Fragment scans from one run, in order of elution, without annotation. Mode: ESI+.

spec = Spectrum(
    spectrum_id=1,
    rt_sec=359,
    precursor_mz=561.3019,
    peak_list={379.227: 43, 300.260: 206, 299.257: 1000, 173.019: 71, 155.010: 119, 98.984: 43}
)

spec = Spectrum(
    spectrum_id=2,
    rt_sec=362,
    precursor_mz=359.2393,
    peak_list={359.240: 1000, 331.203: 56, 326.114: 55, 314.128: 99, 275.123: 149, 268.881: 61, 250.143: 55, 248.131: 61, 228.974: 65, 225.866: 62, 195.049: 68, 194.064: 54, 186.074: 89, 185.071: 115, 168.064: 58, 167.060: 123, 165.073: 55, 153.027: 53, 140.085: 54, 133.064: 167, 131.053: 54, 123.086: 64, 122.060: 61, 116.072: 88, 110.981: 93, 110.074: 78, 105.067: 57, 86.098: 65}
)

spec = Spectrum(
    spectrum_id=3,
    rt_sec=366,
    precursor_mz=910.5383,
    peak_list={441.279: 179, 440.276: 781, 423.267: 64, 422.265: 302, 379.225: 117, 300.260: 243, 299.257: 1000, 268.262: 81, 216.063: 54}
)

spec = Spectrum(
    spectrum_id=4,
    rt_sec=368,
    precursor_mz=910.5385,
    peak_list={494.251: 57, 493.252: 87, 441.281: 151, 440.275: 740, 437.191: 122, 423.265: 75, 422.263: 297, 380.226: 41, 379.215: 66, 301.270: 41, 300.261: 238, 299.258: 1000, 268.261: 70, 216.061: 61, 198.056: 57, 195.004: 85}
)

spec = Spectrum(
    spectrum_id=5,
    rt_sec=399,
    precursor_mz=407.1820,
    peak_list={407.181: 1000, 387.730: 104, 345.875: 110, 326.840: 91, 320.172: 98, 314.007: 87, 296.154: 252, 293.206: 123, 290.996: 121, 278.151: 115, 274.136: 101, 255.966: 87, 250.140: 118, 226.117: 102, 196.089: 98, 194.081: 93, 186.082: 117, 174.109: 91, 151.999: 87, 149.131: 112, 141.061: 115, 136.086: 106, 132.081: 143, 123.114: 90, 110.105: 99, 107.083: 88, 100.039: 91, 84.083: 113}
)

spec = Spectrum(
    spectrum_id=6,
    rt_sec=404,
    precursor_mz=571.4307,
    peak_list={571.429: 1000, 553.412: 113, 485.682: 110, 439.377: 220, 427.986: 117, 381.324: 220, 380.312: 404, 380.271: 112, 371.171: 129, 362.226: 120, 339.019: 105, 314.154: 105, 301.133: 215, 300.154: 103, 294.202: 115, 293.204: 172, 265.251: 156, 236.834: 103, 189.930: 122, 184.889: 112, 167.081: 143, 163.146: 103, 162.907: 103, 149.026: 120, 134.090: 107, 119.085: 113, 116.069: 117, 107.083: 115}
)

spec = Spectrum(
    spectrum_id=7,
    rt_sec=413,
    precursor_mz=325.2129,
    peak_list={325.211: 1000, 323.161: 99, 297.128: 111, 282.308: 74, 281.195: 79, 243.143: 87, 227.083: 107, 224.113: 77, 220.143: 87, 219.112: 84, 218.095: 93, 215.146: 99, 211.124: 90, 208.074: 84, 205.063: 80, 178.074: 71, 176.108: 97, 173.127: 79, 165.094: 100, 156.878: 73, 155.090: 111, 151.147: 80, 149.845: 81, 149.118: 80, 144.093: 100, 134.092: 114, 127.040: 71, 110.076: 111}
)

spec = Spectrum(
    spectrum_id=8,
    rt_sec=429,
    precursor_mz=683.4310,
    peak_list={683.430: 1000, 676.302: 64, 601.980: 73, 511.610: 70, 488.235: 61, 485.102: 65, 441.964: 66, 417.763: 68, 415.155: 70, 405.158: 87, 385.181: 110, 383.172: 66, 365.131: 64, 345.114: 68, 338.181: 69, 333.050: 62, 326.104: 67, 301.141: 61, 292.218: 75, 262.838: 81, 242.152: 63, 242.115: 66, 201.105: 61, 192.106: 75, 190.997: 60, 133.988: 63, 127.038: 73, 102.049: 66}
)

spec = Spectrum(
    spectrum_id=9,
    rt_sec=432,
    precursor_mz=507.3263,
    peak_list={507.329: 1000, 462.221: 21, 421.273: 36, 421.218: 46, 416.184: 25, 391.363: 21, 361.100: 22, 350.817: 24, 294.960: 24, 282.170: 23, 267.228: 21, 248.212: 23, 243.156: 23, 243.120: 32, 237.131: 24, 215.084: 21, 211.144: 25, 171.070: 28, 170.086: 29, 163.103: 25, 156.072: 23, 155.067: 63, 143.067: 24, 127.038: 26, 113.100: 28, 98.035: 28, 97.069: 27, 70.032: 22}
)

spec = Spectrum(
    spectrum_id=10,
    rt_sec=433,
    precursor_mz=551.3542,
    peak_list={551.354: 1000, 541.257: 53, 475.988: 54, 389.035: 54, 387.179: 63, 369.958: 50, 341.202: 49, 326.217: 98, 325.236: 109, 321.112: 52, 315.184: 52, 311.785: 54, 308.215: 50, 277.208: 51, 256.180: 50, 221.111: 50, 213.017: 90, 211.124: 66, 200.081: 62, 195.079: 53, 190.163: 58, 186.085: 48, 149.026: 49, 133.060: 50, 131.084: 50, 126.059: 58, 102.057: 54, 86.096: 61}
)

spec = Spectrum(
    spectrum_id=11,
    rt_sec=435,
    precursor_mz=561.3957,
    peak_list={561.397: 1000, 559.395: 45, 529.117: 30, 526.095: 28, 454.242: 25, 445.285: 27, 422.220: 29, 405.676: 26, 401.105: 26, 323.266: 27, 319.138: 29, 302.141: 27, 301.149: 32, 294.217: 58, 293.208: 124, 278.881: 25, 269.181: 25, 264.137: 25, 249.957: 25, 245.112: 30, 231.091: 28, 227.089: 26, 177.104: 25, 164.917: 25, 155.012: 26, 140.066: 31, 101.059: 26, 89.061: 29}
)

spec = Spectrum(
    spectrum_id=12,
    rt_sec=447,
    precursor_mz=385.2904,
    peak_list={385.290: 1000, 355.197: 36, 327.229: 168, 325.213: 33, 321.002: 37, 314.200: 33, 301.223: 32, 299.188: 35, 297.358: 36, 295.254: 35, 288.057: 40, 283.052: 35, 278.337: 34, 275.334: 40, 274.826: 49, 273.151: 37, 266.122: 33, 233.120: 34, 221.108: 41, 205.139: 40, 161.093: 36, 161.070: 34, 128.046: 37, 110.074: 40, 108.087: 38, 105.048: 39, 100.076: 40, 97.063: 32}
)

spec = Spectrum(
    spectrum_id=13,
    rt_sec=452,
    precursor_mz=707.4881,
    peak_list={707.489: 1000, 705.207: 20, 697.784: 18, 619.770: 26, 511.256: 23, 494.072: 21, 486.252: 20, 417.187: 20, 407.199: 21, 403.249: 21, 370.004: 19, 358.096: 20, 356.195: 18, 354.172: 19, 350.272: 24, 349.181: 23, 329.216: 20, 321.240: 36, 310.701: 22, 301.133: 20, 299.267: 19, 283.262: 35, 266.828: 19, 200.050: 19, 178.111: 24, 147.113: 18, 142.070: 19, 89.063: 23}
)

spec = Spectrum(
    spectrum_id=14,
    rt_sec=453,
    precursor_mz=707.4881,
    peak_list={707.490: 1000, 690.332: 52, 671.445: 57, 543.326: 48, 543.141: 48, 443.311: 50, 416.237: 59, 410.253: 48, 377.208: 53, 372.209: 48, 343.224: 66, 341.108: 52, 339.199: 48, 328.231: 62, 327.221: 64, 324.000: 49, 321.233: 66, 312.188: 52, 264.153: 54, 248.212: 48, 244.124: 48, 196.877: 48, 178.127: 47, 144.079: 62, 134.092: 63, 133.083: 48, 115.040: 55, 111.081: 52}
)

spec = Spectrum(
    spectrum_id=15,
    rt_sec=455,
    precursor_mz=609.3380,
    peak_list={609.337: 1000, 607.386: 21, 607.332: 17, 534.269: 20, 470.303: 20, 451.691: 17, 357.216: 18, 340.312: 19, 339.252: 52, 335.216: 19, 329.233: 29, 329.184: 17, 328.232: 77, 327.227: 142, 323.206: 19, 321.240: 39, 313.206: 28, 295.225: 21, 294.212: 17, 293.209: 74, 292.242: 20, 291.230: 29, 291.194: 20, 281.103: 18, 184.888: 18, 178.135: 17, 133.131: 18, 110.078: 22}
)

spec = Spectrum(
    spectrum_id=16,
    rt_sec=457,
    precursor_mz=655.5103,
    peak_list={538.347: 73, 483.387: 78, 365.141: 79, 363.271: 80, 355.216: 112, 351.225: 73, 351.190: 123, 350.239: 75, 349.231: 123, 343.229: 84, 341.246: 79, 341.220: 124, 340.251: 233, 339.248: 1000, 339.192: 147, 339.156: 79, 337.243: 101, 328.237: 245, 327.228: 764, 309.123: 83, 301.133: 75, 296.087: 76, 244.128: 102, 213.078: 74, 197.128: 72, 184.988: 74, 170.086: 73, 133.086: 83}
)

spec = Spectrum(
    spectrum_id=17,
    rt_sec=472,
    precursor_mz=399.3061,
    peak_list={399.306: 1000, 357.994: 61, 357.197: 65, 338.104: 69, 331.959: 61, 327.976: 108, 311.281: 106, 296.296: 61, 257.272: 63, 235.096: 78, 233.113: 61, 230.055: 73, 187.920: 73, 181.953: 90, 175.144: 61, 171.121: 69, 165.004: 74, 159.116: 63, 157.102: 76, 155.112: 76, 150.054: 63, 143.083: 60, 123.090: 83, 118.092: 71, 117.967: 114, 116.969: 68, 115.963: 60, 105.067: 68}
)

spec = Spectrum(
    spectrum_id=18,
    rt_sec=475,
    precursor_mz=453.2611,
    peak_list={453.260: 1000, 436.407: 111, 421.264: 109, 415.005: 97, 410.275: 95, 353.244: 95, 353.035: 153, 348.200: 108, 325.218: 97, 316.120: 100, 295.134: 93, 285.139: 111, 285.045: 100, 281.913: 102, 254.147: 119, 230.924: 111, 230.167: 102, 209.096: 111, 209.009: 106, 185.004: 97, 179.008: 124, 173.090: 113, 153.054: 100, 147.946: 139, 141.034: 95, 137.054: 106, 109.098: 120, 107.089: 153}
)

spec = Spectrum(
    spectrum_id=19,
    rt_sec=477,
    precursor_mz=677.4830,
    peak_list={677.478: 1000, 603.234: 29, 592.222: 32, 540.341: 24, 532.107: 28, 399.251: 25, 397.486: 24, 367.275: 27, 355.179: 24, 351.250: 72, 350.266: 25, 349.238: 44, 347.111: 26, 340.165: 40, 337.096: 25, 327.227: 30, 307.256: 25, 301.140: 26, 289.171: 28, 285.183: 24, 273.848: 25, 242.847: 23, 215.137: 29, 214.130: 26, 204.088: 24, 168.062: 24, 164.920: 29, 133.086: 45}
)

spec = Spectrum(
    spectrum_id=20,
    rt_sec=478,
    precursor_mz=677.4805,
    peak_list={677.478: 1000, 663.298: 58, 466.938: 79, 445.826: 59, 414.094: 57, 377.300: 55, 365.131: 57, 362.010: 55, 353.256: 62, 352.267: 92, 351.250: 232, 349.232: 83, 344.225: 61, 328.232: 60, 303.234: 59, 293.252: 53, 235.173: 61, 209.087: 52, 201.131: 56, 199.129: 55, 184.891: 110, 182.067: 87, 177.064: 60, 174.939: 55, 162.904: 56, 147.082: 54, 146.097: 64, 134.090: 52}
)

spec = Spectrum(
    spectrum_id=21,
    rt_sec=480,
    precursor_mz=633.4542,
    peak_list={633.453: 1000, 612.762: 24, 416.255: 24, 395.266: 24, 379.249: 33, 363.252: 27, 352.304: 26, 351.254: 52, 336.133: 27, 335.203: 41, 333.295: 29, 329.239: 58, 328.232: 44, 327.227: 36, 321.233: 23, 305.238: 55, 301.135: 73, 294.145: 27, 284.811: 22, 283.248: 22, 276.113: 26, 229.197: 27, 184.880: 25, 162.901: 24, 162.073: 28, 130.108: 26, 122.900: 22, 47.047: 26}
)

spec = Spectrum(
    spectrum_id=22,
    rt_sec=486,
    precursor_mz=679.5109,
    peak_list={353.261: 69, 352.254: 226, 351.249: 1000, 349.272: 58, 306.246: 44, 305.245: 144}
)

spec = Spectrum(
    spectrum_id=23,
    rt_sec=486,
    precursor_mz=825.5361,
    peak_list={519.261: 87, 499.285: 78, 498.282: 417, 497.275: 1000, 441.218: 85, 353.261: 51, 352.253: 121, 351.248: 417, 305.245: 64}
)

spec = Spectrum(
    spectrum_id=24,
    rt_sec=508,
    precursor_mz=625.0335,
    peak_list={623.031: 307, 622.029: 1000, 558.015: 63, 540.005: 141, 477.989: 65, 475.992: 45, 455.987: 40, 393.970: 55}
)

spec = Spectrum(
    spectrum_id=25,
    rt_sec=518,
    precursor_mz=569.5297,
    peak_list={569.531: 1000, 551.520: 150, 513.207: 126, 406.011: 124, 403.260: 162, 327.218: 136, 325.117: 132, 317.247: 168, 313.295: 160, 311.292: 138, 293.262: 158, 289.249: 152, 289.154: 126, 287.236: 174, 284.308: 194, 249.093: 128, 243.177: 128, 233.129: 128, 212.147: 164, 204.960: 124, 177.109: 128, 172.006: 130, 131.082: 130, 117.037: 124, 113.080: 180, 99.116: 136, 99.025: 130, 97.100: 132}
)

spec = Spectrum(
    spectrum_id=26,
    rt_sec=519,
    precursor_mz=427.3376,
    peak_list={427.334: 1000, 425.367: 83, 425.327: 78, 425.278: 71, 425.210: 85, 408.318: 78, 391.174: 68, 385.252: 92, 347.336: 75, 338.334: 94, 310.171: 76, 285.186: 71, 259.130: 124, 248.939: 81, 247.220: 93, 215.157: 71, 210.195: 86, 173.127: 75, 172.137: 76, 167.102: 75, 163.150: 87, 153.054: 70, 149.084: 70, 148.120: 87, 137.091: 72, 123.114: 79, 120.083: 94, 93.067: 92}
)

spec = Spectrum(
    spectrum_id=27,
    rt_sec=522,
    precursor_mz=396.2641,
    peak_list={396.269: 65, 381.245: 171, 380.262: 112, 379.263: 206, 367.256: 85, 339.194: 135, 323.208: 92, 303.231: 61, 284.135: 70, 283.134: 64, 268.174: 63, 258.197: 156, 257.188: 365, 244.183: 182, 230.159: 244, 229.158: 1000, 160.184: 83, 159.051: 70, 157.099: 65, 144.005: 61, 133.099: 62, 132.097: 67, 121.104: 61, 118.977: 67, 115.965: 96, 111.077: 88, 109.104: 71, 109.068: 68}
)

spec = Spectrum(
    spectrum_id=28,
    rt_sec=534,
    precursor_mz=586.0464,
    peak_list={586.044: 348, 583.523: 103, 559.052: 200, 559.015: 128, 558.017: 1000, 538.019: 103, 475.985: 331, 399.318: 117, 393.964: 167, 371.182: 117, 351.032: 150, 335.190: 105, 331.946: 146, 327.213: 119, 316.194: 115, 307.273: 148, 305.234: 119, 301.143: 183, 294.205: 105, 284.807: 103, 271.245: 105, 219.176: 113, 218.080: 109, 196.955: 101, 191.952: 109, 131.953: 115, 127.942: 111, 80.946: 154}
)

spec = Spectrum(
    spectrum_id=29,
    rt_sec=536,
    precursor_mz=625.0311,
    peak_list={623.030: 326, 622.028: 1000, 558.014: 49, 541.007: 43, 540.004: 177, 477.988: 70, 393.970: 44}
)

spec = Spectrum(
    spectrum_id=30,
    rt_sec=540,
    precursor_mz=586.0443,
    peak_list={586.048: 376, 559.102: 76, 559.011: 113, 558.011: 1000, 497.656: 88, 495.996: 176, 475.996: 103, 462.202: 77, 455.989: 136, 433.989: 101, 413.977: 175, 410.236: 76, 398.330: 96, 394.950: 81, 391.980: 77, 385.209: 85, 380.154: 91, 368.925: 78, 338.008: 85, 315.035: 78, 303.233: 94, 301.139: 83, 299.183: 73, 297.196: 85, 278.187: 73, 191.960: 76, 163.209: 94, 103.005: 78}
)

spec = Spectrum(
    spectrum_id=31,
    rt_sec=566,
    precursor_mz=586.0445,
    peak_list={586.040: 275, 559.008: 242, 558.012: 1000, 493.990: 137, 478.985: 67, 475.988: 190, 473.271: 92, 457.981: 72, 455.985: 106, 419.343: 72, 417.260: 81, 411.960: 69, 393.969: 100, 380.161: 72, 373.963: 84, 371.009: 66, 333.982: 66, 329.983: 69, 296.189: 66, 269.940: 70, 226.963: 67, 183.178: 82, 180.979: 67, 168.967: 68, 155.107: 67, 149.031: 90, 137.133: 88, 125.998: 65}
)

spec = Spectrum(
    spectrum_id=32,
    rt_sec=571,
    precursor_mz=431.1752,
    peak_list={431.176: 1000, 429.324: 26, 419.348: 17, 418.143: 23, 417.152: 28, 416.151: 63, 415.316: 17, 415.144: 132, 401.123: 26, 383.432: 24, 374.278: 19, 342.272: 18, 334.215: 22, 326.250: 17, 285.197: 17, 271.242: 20, 265.112: 20, 255.219: 18, 251.047: 18, 209.132: 18, 197.982: 20, 180.970: 17, 179.004: 34, 164.994: 18, 159.113: 19, 154.081: 18, 111.069: 24, 107.089: 21}
)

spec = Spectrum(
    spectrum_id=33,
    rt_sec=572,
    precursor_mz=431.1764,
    peak_list={431.176: 1000, 429.328: 137, 429.304: 122, 428.399: 131, 417.157: 67, 416.152: 112, 372.139: 67, 355.226: 77, 351.193: 83, 315.183: 68, 296.220: 96, 281.122: 78, 267.087: 78, 185.112: 84, 178.999: 72, 174.085: 72, 172.126: 77, 169.994: 84, 165.070: 81, 147.122: 67, 138.136: 66, 137.056: 90, 133.104: 76, 125.118: 70, 115.072: 83, 114.089: 83, 105.083: 65, 97.074: 81}
)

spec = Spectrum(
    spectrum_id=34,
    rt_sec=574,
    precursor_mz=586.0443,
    peak_list={586.045: 605, 582.900: 58, 573.462: 58, 559.019: 227, 558.014: 1000, 538.005: 84, 476.987: 59, 475.990: 171, 414.978: 62, 411.994: 61, 393.975: 68, 353.333: 60, 349.965: 80, 331.303: 61, 291.012: 69, 287.941: 68, 239.997: 61, 238.267: 60, 224.973: 61, 221.043: 59, 220.175: 69, 216.053: 60, 185.957: 64, 180.979: 70, 125.990: 73, 114.063: 86, 105.987: 69, 98.105: 73}
)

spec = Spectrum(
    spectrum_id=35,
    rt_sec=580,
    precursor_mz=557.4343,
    peak_list={557.435: 1000, 555.231: 17, 554.496: 18, 538.539: 16, 451.855: 16, 430.179: 21, 430.055: 18, 410.066: 17, 362.141: 16, 360.186: 25, 301.150: 16, 273.232: 18, 244.123: 22, 243.102: 20, 228.087: 17, 219.176: 33, 214.091: 26, 199.176: 17, 199.105: 18, 194.194: 16, 163.120: 18, 162.904: 17, 153.125: 17, 144.062: 18, 125.094: 18, 120.083: 23, 109.100: 18, 93.070: 19}
)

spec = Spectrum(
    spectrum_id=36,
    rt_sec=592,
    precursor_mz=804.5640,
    peak_list={795.538: 467, 738.513: 385, 737.496: 544, 679.458: 286, 621.412: 604, 575.343: 286, 565.385: 269, 563.375: 591, 561.358: 302, 545.360: 302, 541.340: 396, 506.341: 308, 505.332: 637, 448.311: 393, 447.289: 536, 389.249: 1000, 331.211: 467, 328.215: 368, 313.199: 311, 282.182: 354, 281.183: 387, 261.712: 324, 233.174: 789, 186.127: 566, 175.131: 624, 137.107: 313, 117.090: 929, 115.074: 437}
)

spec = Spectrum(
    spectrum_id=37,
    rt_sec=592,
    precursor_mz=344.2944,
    peak_list={344.292: 1000, 329.261: 84, 327.195: 56, 290.277: 51, 287.238: 79, 285.236: 69, 272.225: 58, 259.264: 51, 245.231: 61, 243.201: 52, 232.180: 69, 231.129: 55, 226.173: 56, 203.179: 63, 202.129: 55, 197.091: 63, 160.075: 53, 159.118: 56, 153.133: 65, 151.142: 53, 149.094: 59, 147.122: 68, 137.127: 52, 137.100: 69, 123.030: 72, 113.063: 56, 105.079: 65, 105.032: 111}
)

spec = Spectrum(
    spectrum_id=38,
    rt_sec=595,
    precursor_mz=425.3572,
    peak_list={425.357: 1000, 371.208: 103, 347.154: 101, 313.151: 99, 310.213: 115, 303.112: 94, 277.282: 101, 273.190: 97, 245.006: 103, 232.203: 122, 231.199: 117, 215.058: 101, 213.121: 123, 211.146: 103, 207.211: 104, 192.180: 97, 189.090: 132, 187.149: 111, 176.987: 92, 167.140: 94, 152.995: 101, 149.138: 106, 125.080: 111, 123.117: 113, 121.063: 134, 109.101: 169, 109.062: 99, 97.100: 99}
)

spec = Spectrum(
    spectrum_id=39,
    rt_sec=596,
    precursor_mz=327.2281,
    peak_list={327.229: 1000, 325.333: 122, 325.214: 224, 325.133: 124, 315.204: 137, 307.154: 131, 270.182: 120, 269.134: 122, 259.171: 127, 257.274: 148, 256.266: 169, 241.052: 143, 228.084: 116, 213.163: 116, 213.127: 171, 213.057: 125, 201.125: 139, 199.140: 143, 165.166: 124, 149.135: 145, 132.996: 125, 124.093: 124, 121.107: 133, 116.966: 114, 111.123: 124, 107.087: 133, 95.083: 127, 88.076: 141}
)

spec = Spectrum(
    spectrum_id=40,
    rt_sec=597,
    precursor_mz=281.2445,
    peak_list={279.282: 105, 265.193: 103, 253.190: 102, 241.158: 98, 240.153: 96, 238.172: 92, 225.123: 92, 219.061: 100, 208.957: 89, 197.133: 103, 181.096: 90, 179.104: 99, 171.114: 89, 161.130: 106, 153.123: 96, 150.026: 242, 149.058: 116, 149.022: 1000, 137.135: 100, 134.095: 202, 122.031: 173, 121.027: 355, 109.097: 90, 107.089: 92, 97.067: 118, 96.047: 90, 94.038: 95, 93.088: 96}
)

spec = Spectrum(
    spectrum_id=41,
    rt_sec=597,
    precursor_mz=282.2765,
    peak_list={267.207: 444, 241.200: 463, 241.154: 531, 240.266: 444, 239.115: 444, 230.865: 673, 215.134: 975, 213.162: 562, 213.127: 624, 211.138: 729, 201.130: 661, 199.111: 661, 197.135: 667, 187.114: 753, 185.090: 457, 151.030: 494, 150.027: 741, 149.023: 1000, 145.098: 444, 135.120: 729, 134.101: 969, 131.083: 661, 130.121: 438, 124.086: 525, 107.090: 599, 100.072: 506, 93.072: 451, 91.072: 642}
)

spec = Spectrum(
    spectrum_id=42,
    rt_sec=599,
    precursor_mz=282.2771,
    peak_list={255.235: 460, 243.171: 559, 240.264: 697, 227.137: 717, 209.140: 454, 201.128: 651, 199.103: 526, 197.128: 546, 193.100: 756, 192.873: 684, 187.125: 487, 182.114: 631, 173.127: 744, 173.099: 684, 171.116: 506, 171.085: 474, 157.103: 704, 151.021: 480, 150.024: 737, 149.025: 783, 145.101: 1000, 137.135: 480, 135.035: 579, 134.097: 651, 133.067: 540, 129.068: 454, 97.069: 480, 81.073: 487}
)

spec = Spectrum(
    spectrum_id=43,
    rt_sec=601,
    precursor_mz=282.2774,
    peak_list={266.152: 349, 257.201: 446, 241.154: 403, 222.149: 430, 219.041: 349, 211.148: 371, 209.129: 564, 200.116: 376, 199.111: 650, 198.136: 376, 185.137: 349, 183.151: 365, 182.109: 398, 173.098: 462, 171.120: 398, 171.074: 376, 151.030: 505, 149.027: 634, 145.102: 403, 140.072: 355, 133.108: 349, 123.112: 376, 123.080: 387, 122.051: 387, 111.079: 360, 109.102: 1000, 108.048: 398, 107.087: 720}
)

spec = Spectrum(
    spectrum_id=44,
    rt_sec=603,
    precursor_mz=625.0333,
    peak_list={623.030: 327, 622.027: 1000, 558.013: 44, 540.003: 134, 477.986: 52, 393.968: 42}
)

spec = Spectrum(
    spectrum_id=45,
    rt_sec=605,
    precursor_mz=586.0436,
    peak_list={586.042: 464, 559.014: 249, 558.014: 1000, 495.994: 164, 494.002: 103, 475.997: 386, 455.987: 168, 455.952: 139, 413.972: 94, 411.985: 95, 393.967: 158, 371.966: 128, 326.139: 90, 311.950: 84, 306.214: 83, 288.990: 95, 285.938: 87, 269.945: 90, 233.195: 100, 231.217: 87, 227.985: 83, 211.092: 90, 207.102: 83, 159.121: 128, 146.090: 98, 145.047: 92, 133.094: 90, 91.056: 99}
)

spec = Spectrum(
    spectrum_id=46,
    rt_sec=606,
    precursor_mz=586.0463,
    peak_list={586.046: 475, 559.019: 216, 558.015: 1000, 520.419: 70, 495.997: 112, 493.994: 68, 475.994: 198, 456.018: 77, 455.976: 191, 413.971: 128, 411.989: 76, 393.960: 76, 391.976: 66, 373.961: 88, 352.023: 68, 351.009: 68, 349.961: 77, 336.949: 69, 331.962: 65, 329.237: 71, 329.136: 66, 310.994: 98, 246.917: 107, 215.137: 63, 187.026: 83, 169.094: 70, 124.091: 69, 81.002: 67}
)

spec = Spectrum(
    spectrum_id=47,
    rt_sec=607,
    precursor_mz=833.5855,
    peak_list={795.551: 376, 737.502: 435, 679.460: 594, 677.446: 341, 622.412: 369, 621.416: 457, 563.370: 535, 561.362: 249, 506.338: 410, 505.331: 668, 447.288: 830, 445.270: 249, 389.249: 602, 331.202: 294, 329.219: 233, 235.163: 269, 234.177: 292, 233.173: 435, 215.164: 384, 215.144: 520, 186.123: 520, 185.113: 257, 177.121: 249, 176.136: 302, 175.133: 1000, 117.091: 814, 115.075: 267, 108.084: 265}
)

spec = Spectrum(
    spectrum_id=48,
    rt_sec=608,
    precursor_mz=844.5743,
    peak_list={844.576: 1000, 796.526: 79, 738.515: 56, 737.495: 95, 681.466: 67, 621.410: 136, 563.369: 176, 507.336: 72, 505.330: 142, 487.154: 56, 447.288: 239, 389.246: 106, 331.216: 49, 322.231: 65, 313.209: 79, 302.206: 55, 273.177: 48, 244.156: 59, 233.175: 55, 206.141: 63, 186.124: 119, 177.120: 55, 157.127: 85, 157.102: 59, 152.894: 52, 118.094: 97, 117.092: 151, 99.080: 54}
)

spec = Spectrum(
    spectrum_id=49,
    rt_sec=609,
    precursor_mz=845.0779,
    peak_list={845.079: 1000, 842.929: 52, 797.649: 51, 795.535: 60, 738.495: 64, 737.493: 54, 680.458: 54, 679.455: 53, 670.405: 49, 621.420: 77, 563.378: 58, 561.347: 89, 507.333: 48, 505.332: 92, 447.293: 142, 389.249: 54, 331.206: 88, 313.199: 57, 273.187: 48, 226.185: 49, 215.141: 64, 206.145: 54, 186.125: 48, 177.117: 52, 175.132: 79, 159.143: 67, 157.121: 81, 117.090: 129}
)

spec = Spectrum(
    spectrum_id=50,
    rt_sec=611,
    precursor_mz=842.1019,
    peak_list={832.026: 327, 795.543: 355, 719.475: 341, 679.449: 431, 621.410: 1000, 605.412: 336, 563.376: 687, 505.327: 692, 487.285: 341, 447.292: 336, 431.169: 355, 390.264: 370, 389.246: 488, 284.811: 346, 244.176: 384, 234.173: 379, 227.205: 389, 215.210: 332, 215.169: 322, 214.144: 332, 203.128: 322, 177.115: 375, 175.133: 645, 117.090: 929, 111.908: 346, 101.075: 375, 99.082: 702, 87.046: 398}
)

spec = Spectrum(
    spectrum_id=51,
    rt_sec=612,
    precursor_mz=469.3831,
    peak_list={469.384: 1000, 467.536: 140, 467.376: 107, 467.327: 130, 466.543: 95, 453.386: 70, 449.231: 85, 438.181: 80, 426.362: 75, 422.452: 71, 421.377: 76, 421.262: 74, 387.264: 87, 382.327: 82, 330.920: 69, 305.196: 69, 283.212: 75, 257.188: 66, 199.128: 90, 192.150: 65, 170.994: 72, 168.113: 72, 166.047: 65, 163.165: 79, 147.118: 94, 129.069: 76, 124.082: 72, 107.083: 67}
)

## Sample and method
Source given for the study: environmental samples
MS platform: maXis
Preparation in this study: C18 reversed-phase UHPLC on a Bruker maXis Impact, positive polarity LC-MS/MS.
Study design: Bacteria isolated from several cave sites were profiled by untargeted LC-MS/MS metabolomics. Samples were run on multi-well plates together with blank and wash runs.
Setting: cave
Material: bacterial isolate
Data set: Cave Bacteria Metabolic Profiling
